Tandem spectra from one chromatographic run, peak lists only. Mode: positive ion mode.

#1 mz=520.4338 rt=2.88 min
147.1116 , 53
149.0954 , 57
163.1501 , 71
184.0721 , 113
187.1489 , 48
205.1586 , 63
223.1669 , 202
239.1629 , 98
279.2299 , 102
443.3842 , 49
467.3922 , 206
485.3938 , 304
503.2438 , 52
503.4110 , 999

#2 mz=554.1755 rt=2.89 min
73.0486 , 24
207.0316 , 102
223.0636 , 269
266.9991 , 205
281.0514 , 255
297.0824 , 49
341.0184 , 45
355.0699 , 738
371.1017 , 999
429.0854 , 17
445.1223 , 21
519.1348 , 43
537.1517 , 90
554.1749 , 217

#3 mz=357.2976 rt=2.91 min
59.0624 , 191
73.0514 , 61
109.1040 , 148
121.1014 , 254
182.1299 , 96
247.2413 , 968
265.2606 , 116
266.9944 , 290
268.9961 , 553
283.2716 , 60
296.9518 , 61
339.2937 , 999
340.2066 , 196
340.3277 , 131

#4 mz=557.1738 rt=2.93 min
223.0674 , 147
224.0646 , 135
225.0628 , 185
268.9945 , 213
269.9987 , 160
284.0475 , 146
356.0688 , 312
357.0634 , 410
358.0669 , 820
372.1008 , 523
373.1000 , 546
374.1000 , 999
540.1425 , 296
557.1698 , 593

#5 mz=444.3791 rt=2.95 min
59.0633 , 561
88.1151 , 39
133.0869 , 24
165.0853 , 18
315.1678 , 18
361.2482 , 52
371.1726 , 40
381.3776 , 134
399.2457 , 96
408.4028 , 28
427.2361 , 92
427.3062 , 191
427.3604 , 28
444.3781 , 999

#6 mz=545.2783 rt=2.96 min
144.9444 , 20
165.0290 , 38
183.0408 , 149
229.0010 , 340
361.0970 , 13
379.1052 , 70
417.1552 , 20
435.1665 , 999
545.2783 , 354

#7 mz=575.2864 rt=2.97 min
119.0820 , 183
175.1110 , 148
321.0174 , 150
377.0915 , 217
385.9488 , 356
433.1509 , 999
433.1806 , 174
439.3596 , 234
461.3626 , 180
463.9865 , 571
480.0361 , 489
513.3107 , 253
540.0671 , 454
557.4471 , 940

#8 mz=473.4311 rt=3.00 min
59.0633 , 145
88.0741 , 49
88.1129 , 767
102.1258 , 15
119.0855 , 16
172.1225 , 13
413.2660 , 999
414.2695 , 88
415.2708 , 59
420.3976 , 88
473.4291 , 769

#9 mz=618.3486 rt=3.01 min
88.0788 , 32
88.1134 , 999
119.0859 , 42
133.1016 , 26
161.1323 , 140
263.1309 , 26
337.2396 , 55
338.2383 , 102
397.1996 , 42
435.1838 , 50
531.2755 , 139
559.1699 , 44
573.3191 , 275
601.4753 , 26

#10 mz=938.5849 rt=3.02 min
119.0840 , 21
133.0643 , 20
149.0237 , 27
263.1190 , 39
362.2989 , 15
391.2844 , 168
397.1980 , 95
408.2884 , 22
408.3141 , 44
411.1857 , 39
531.2742 , 999
548.2784 , 12
548.3016 , 42
553.2542 , 50

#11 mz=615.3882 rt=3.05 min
199.0233 , 75
281.2483 , 79
282.2491 , 67
299.2592 , 36
317.2677 , 67
318.2738 , 67
439.3595 , 28
497.2722 , 65
562.4927 , 53
580.4888 , 79
580.5118 , 86
598.5078 , 57
613.4405 , 48
615.3822 , 999

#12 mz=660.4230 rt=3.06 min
88.1164 , 262
125.1009 , 21
184.0748 , 71
227.1219 , 43
316.2015 , 68
387.2472 , 19
479.0404 , 42
483.3502 , 42
622.4283 , 71
624.4634 , 95
625.1390 , 72
625.4590 , 119
643.4772 , 24
660.4287 , 999

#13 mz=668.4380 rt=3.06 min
278.2115 , 136
309.2124 , 261
310.2101 , 193
323.2247 , 346
324.2290 , 257
384.2531 , 160
569.3804 , 111
608.3864 , 115
608.4734 , 216
608.5111 , 259
630.3781 , 117
651.3222 , 149
666.3929 , 121
668.4412 , 999

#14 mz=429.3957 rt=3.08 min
81.0715 , 95
103.9551 , 108
125.1296 , 158
133.1030 , 122
281.2365 , 177
281.2554 , 177
309.2423 , 977
341.0212 , 195
347.1830 , 131
380.3084 , 275
394.3724 , 999
394.3881 , 210
411.3341 , 143
411.3813 , 214

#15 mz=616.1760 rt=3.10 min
281.2443 , 28
282.2526 , 20
317.2649 , 19
319.2714 , 9
496.1980 , 6
498.1497 , 15
498.2858 , 12
539.2803 , 11
557.1635 , 144
563.0757 , 7
580.5010 , 15
581.5119 , 15
599.5259 , 30
616.1738 , 999

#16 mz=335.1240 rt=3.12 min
93.0297 , 527
149.0201 , 999

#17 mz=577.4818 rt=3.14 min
265.2128 , 29
305.2456 , 22
391.3489 , 23
405.3716 , 94
435.3453 , 47
441.3703 , 24
449.3582 , 57
463.3763 , 33
517.3488 , 22
523.4623 , 49
541.4557 , 39
541.4746 , 24
559.4699 , 521
577.4775 , 999

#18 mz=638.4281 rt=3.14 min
59.0625 , 153
294.2002 , 7
337.0212 , 10
363.1718 , 35
527.0207 , 13
553.2650 , 30
581.2385 , 10
582.2410 , 26
585.2231 , 10
593.3546 , 46
593.3913 , 10
603.4454 , 27
621.3154 , 167
638.4290 , 999

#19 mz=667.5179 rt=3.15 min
309.2104 , 215
323.2271 , 241
341.2367 , 5
365.2388 , 8
383.2473 , 42
607.4942 , 231
649.4977 , 7
667.5183 , 999

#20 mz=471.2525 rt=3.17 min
301.1454 , 21
323.2127 , 23
327.2872 , 33
328.2908 , 109
350.1091 , 7
413.2643 , 214
418.3810 , 19
436.2921 , 55
436.3123 , 8
454.3159 , 39
471.2552 , 999

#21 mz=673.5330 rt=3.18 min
329.2420 , 999
367.2827 , 184
389.2646 , 61
613.4241 , 17
613.5012 , 90
615.4221 , 12
631.5193 , 18
637.4623 , 11
673.5334 , 674

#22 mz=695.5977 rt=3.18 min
350.3036 , 33
351.3082 , 999
367.2841 , 12
580.5344 , 65
635.4550 , 45
695.5946 , 276

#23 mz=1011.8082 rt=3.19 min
383.2477 , 49
591.3508 , 49
621.4315 , 25
621.5009 , 57
635.5049 , 51
653.5066 , 52
667.3345 , 26
667.5170 , 980
727.5362 , 106
951.6159 , 65
951.6502 , 55
951.7166 , 105
951.7837 , 47
1011.8023 , 999

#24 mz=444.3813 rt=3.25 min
59.0631 , 310
299.1593 , 25
309.2171 , 35
315.1826 , 45
323.2325 , 18
324.2291 , 145
381.3698 , 33
384.2529 , 22
384.2793 , 16
399.2448 , 60
409.3629 , 15
427.3021 , 74
427.3861 , 13
444.3792 , 999

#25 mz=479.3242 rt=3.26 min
59.0629 , 197
88.0753 , 12
88.1131 , 999
89.1165 , 207
149.0210 , 16
413.2509 , 11
413.2708 , 13
479.3208 , 550

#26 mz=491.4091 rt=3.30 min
59.0637 , 61
83.0873 , 148
100.1129 , 961
101.1092 , 999
149.0219 , 63
314.2686 , 71
314.2923 , 50
431.2263 , 112
431.2484 , 524
431.3614 , 146
449.2474 , 75
456.3267 , 60
456.3462 , 334
474.1700 , 61

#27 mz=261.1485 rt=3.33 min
98.9762 , 999
99.9788 , 402
140.0011 , 194
141.0076 , 191
141.0407 , 198
158.9948 , 161
159.0353 , 185
159.9951 , 104
160.0383 , 215
200.0595 , 96
200.9715 , 112
201.0977 , 249
219.1128 , 117
244.1296 , 71

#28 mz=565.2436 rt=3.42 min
159.0770 , 38
215.1501 , 55
223.0514 , 96
241.0666 , 35
279.1118 , 139
377.0970 , 15
453.0982 , 32
453.1234 , 32
453.1362 , 120
505.2130 , 17
509.1690 , 218
509.1902 , 209
565.2478 , 999

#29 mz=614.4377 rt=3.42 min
119.0860 , 60
245.2220 , 82
263.2405 , 155
273.2553 , 74
281.2478 , 371
297.2480 , 63
299.2552 , 190
317.2697 , 292
554.2379 , 111
554.2609 , 195
561.4856 , 99
569.3965 , 254
597.5115 , 319
614.4409 , 999

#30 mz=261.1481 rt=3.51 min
98.9762 , 999
99.0117 , 110
99.9808 , 263
139.0050 , 126
140.0005 , 319
141.0070 , 138
141.0400 , 218
158.9983 , 178
159.0334 , 270
159.9998 , 108
160.0353 , 286
201.0594 , 174
220.0592 , 100
220.0850 , 154

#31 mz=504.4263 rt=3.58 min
88.1115 , 70
133.0605 , 47
149.0252 , 36
165.0868 , 40
187.1480 , 31
313.2734 , 33
324.2299 , 40
327.2952 , 54
391.2799 , 72
428.3634 , 999
446.3727 , 396
469.3479 , 303
487.2881 , 49
504.4200 , 562

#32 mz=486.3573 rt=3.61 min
88.1131 , 940
193.1253 , 99
320.1826 , 64
451.3773 , 38
451.4162 , 38
469.3450 , 194
469.4245 , 77
486.3519 , 999

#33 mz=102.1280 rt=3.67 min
57.0714 , 6
58.0673 , 36
60.0474 , 391
60.0845 , 245
72.0852 , 6
74.0977 , 17
102.1294 , 999

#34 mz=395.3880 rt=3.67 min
69.0727 , 145
149.1315 , 145
150.0282 , 117
152.0360 , 137
195.1301 , 177
265.2503 , 155
337.2260 , 204
350.3292 , 134
350.3424 , 371
359.3578 , 241
377.3435 , 123
377.3682 , 315
377.3812 , 441
395.3854 , 999

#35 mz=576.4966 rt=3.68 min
137.1317 , 40
151.1456 , 33
279.2305 , 396
305.2478 , 56
319.2667 , 44
389.3396 , 39
417.3641 , 46
461.3694 , 42
489.3885 , 43
523.4518 , 91
531.2748 , 67
541.4660 , 115
559.4688 , 999
576.4941 , 922

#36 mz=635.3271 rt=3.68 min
163.1115 , 20
219.1754 , 57
241.1960 , 20
271.2044 , 22
279.1136 , 34
305.0314 , 31
361.0919 , 51
411.0735 , 16
417.1476 , 14
467.1346 , 56
523.1961 , 183
579.2610 , 263
617.1873 , 9
635.3239 , 999

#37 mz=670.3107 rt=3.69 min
100.1125 , 90
280.0951 , 40
409.0597 , 81
541.1567 , 315
566.1920 , 19
597.2228 , 812
597.2661 , 58
634.3643 , 114
635.1657 , 40
653.2309 , 20
653.2725 , 999
653.2950 , 738
653.3531 , 231
670.3068 , 241

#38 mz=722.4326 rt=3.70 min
88.1128 , 114
149.0276 , 11
355.0712 , 18
413.2662 , 56
549.2878 , 11
555.2948 , 11
617.1826 , 35
635.3329 , 12
637.4128 , 30
662.3566 , 12
704.4156 , 19
705.2253 , 12
705.2419 , 50
722.4227 , 999

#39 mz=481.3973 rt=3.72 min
59.0612 , 59
88.1147 , 351
89.1179 , 152
169.0216 , 154
327.2882 , 999
413.2598 , 94
413.2786 , 209
421.1699 , 63
421.2727 , 101
421.2861 , 154
423.3261 , 57
446.3730 , 62
463.3323 , 228
481.3997 , 343

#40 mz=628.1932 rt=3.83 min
207.0323 , 77
223.0639 , 276
241.0743 , 28
266.9989 , 222
281.0512 , 218
297.0820 , 88
341.0183 , 204
355.0703 , 990
371.1017 , 999
429.0880 , 182
445.1202 , 292
593.1569 , 80
611.1667 , 57
628.1945 , 568

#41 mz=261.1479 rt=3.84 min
98.9778 , 999
99.9808 , 336
101.0100 , 162
139.9997 , 691
141.0063 , 280
141.0384 , 359
158.9898 , 457
159.0365 , 152
160.0010 , 76
160.0359 , 306
177.0646 , 107
200.0644 , 171
201.0618 , 57
201.1008 , 114

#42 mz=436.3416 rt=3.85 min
57.0728 , 18
71.0870 , 26
102.1323 , 9
113.1328 , 34
121.0287 , 9
149.0232 , 703
167.0331 , 116
261.1520 , 41
279.1590 , 135
391.2847 , 677
401.3092 , 38
419.3197 , 14
436.3392 , 999

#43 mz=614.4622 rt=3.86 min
133.0630 , 20
177.0907 , 316
245.2234 , 20
281.2475 , 80
317.2696 , 31
415.2573 , 35
429.2257 , 62
430.9660 , 18
489.0603 , 29
569.3831 , 31
597.4656 , 84
597.5064 , 126
612.4989 , 43
614.4586 , 999

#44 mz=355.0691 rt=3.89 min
73.0476 , 89
165.0676 , 41
166.0759 , 34
167.0870 , 34
229.0446 , 40
234.9110 , 107
250.9647 , 110
267.0003 , 366
292.8891 , 50
299.1701 , 30
336.9210 , 48
337.3421 , 32
338.3487 , 112
355.0688 , 999

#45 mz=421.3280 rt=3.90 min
143.1532 , 50
165.0862 , 66
237.1314 , 39
257.0023 , 180
298.0092 , 63
300.9937 , 136
321.1458 , 41
326.0497 , 87
338.1761 , 54
361.0335 , 40
361.3044 , 32
386.3550 , 74
403.3633 , 46
421.3325 , 999

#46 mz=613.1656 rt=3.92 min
280.2317 , 108
281.2533 , 108
298.2431 , 186
418.0297 , 132
470.3659 , 187
488.0630 , 297
550.9834 , 51
553.2684 , 405
554.3505 , 532
554.3796 , 279
578.5053 , 52
596.4753 , 53
596.5081 , 591
613.1656 , 999

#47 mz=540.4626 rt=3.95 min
102.1271 , 465
133.0893 , 46
165.0898 , 31
209.0361 , 46
224.0663 , 83
283.0455 , 102
327.1991 , 67
473.4033 , 52
487.4308 , 35
496.2908 , 53
505.4193 , 143
523.1332 , 36
523.4109 , 73
540.4564 , 999

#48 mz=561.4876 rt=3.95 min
171.1137 , 11
171.1467 , 14
307.2635 , 21
321.2793 , 21
391.3764 , 10
413.2715 , 23
431.3499 , 11
449.3431 , 8
463.3842 , 9
477.3900 , 14
515.3573 , 9
525.4634 , 15
543.4721 , 35
561.4880 , 999

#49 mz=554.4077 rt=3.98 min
129.0546 , 88
147.0651 , 135
281.0493 , 77
341.0269 , 109
355.0669 , 108
371.0919 , 73
371.1086 , 74
385.2943 , 999
403.3044 , 582
413.2713 , 186
519.3540 , 74
519.3759 , 70
537.3759 , 886
554.4145 , 581

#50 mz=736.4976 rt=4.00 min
59.0636 , 392
179.0003 , 93
184.0727 , 999
252.9940 , 92
308.0913 , 183
327.0858 , 440
329.0049 , 589
329.0938 , 316
345.1548 , 194
346.1822 , 259
391.2836 , 757
413.2663 , 978
413.2820 , 212
719.5066 , 187

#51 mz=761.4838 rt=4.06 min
179.1061 , 43
203.1436 , 15
219.1741 , 887
632.3284 , 15
688.3950 , 33
744.4570 , 105
761.4828 , 999

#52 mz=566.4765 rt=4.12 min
88.1133 , 132
135.1179 , 31
147.1164 , 26
161.1317 , 29
175.1514 , 14
189.1657 , 19
243.2107 , 21
257.2252 , 15
368.1788 , 19
369.3507 , 999
479.3821 , 18
531.4017 , 21
531.4452 , 19
549.4175 , 20

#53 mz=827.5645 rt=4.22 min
100.1124 , 68
149.0214 , 12
184.0722 , 21
391.2809 , 28
392.2850 , 35
413.2543 , 12
436.3428 , 101
437.2036 , 15
437.3413 , 76
664.3598 , 12
767.4580 , 107
791.5613 , 12
809.5849 , 72
827.5715 , 999

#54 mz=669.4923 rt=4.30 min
59.0624 , 11
146.9840 , 6
413.2673 , 7
486.4285 , 122
606.4687 , 5
609.4197 , 7
610.4218 , 229
669.4846 , 999

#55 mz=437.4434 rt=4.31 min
88.1143 , 134
113.1317 , 31
149.0232 , 622
150.0269 , 293
167.0347 , 108
262.1519 , 41
279.1606 , 54
280.1612 , 102
350.3423 , 68
377.2715 , 53
391.2841 , 121
392.2886 , 999
419.3883 , 62
420.3123 , 23

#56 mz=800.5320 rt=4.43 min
184.0724 , 178
185.0762 , 15
392.2861 , 14
782.5632 , 999

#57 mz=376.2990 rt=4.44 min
57.0747 , 625
88.1145 , 388
146.0367 , 999
256.9628 , 331
341.1919 , 382
359.3164 , 951

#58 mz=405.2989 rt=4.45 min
71.0879 , 272
85.1041 , 38
149.0220 , 875
167.0362 , 27
178.8902 , 82
194.9293 , 29
261.1404 , 100
275.1626 , 170
279.1477 , 69
345.0403 , 38
345.3536 , 153
363.1723 , 157
388.3241 , 122
405.2937 , 999

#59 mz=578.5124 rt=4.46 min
279.2293 , 26
293.2480 , 27
307.2655 , 32
321.2793 , 17
392.3612 , 16
414.2490 , 18
419.3855 , 24
449.3459 , 17
525.4608 , 93
534.4402 , 19
543.4764 , 340
560.4950 , 18
561.4840 , 999
578.5131 , 436

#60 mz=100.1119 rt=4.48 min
53.0405 , 47
55.0587 , 829
58.0687 , 100
59.0626 , 12
83.0878 , 766
100.1143 , 999

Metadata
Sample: method: reversed-phase LC-MS, positive mode, QTOF; run type: pooled QC
Data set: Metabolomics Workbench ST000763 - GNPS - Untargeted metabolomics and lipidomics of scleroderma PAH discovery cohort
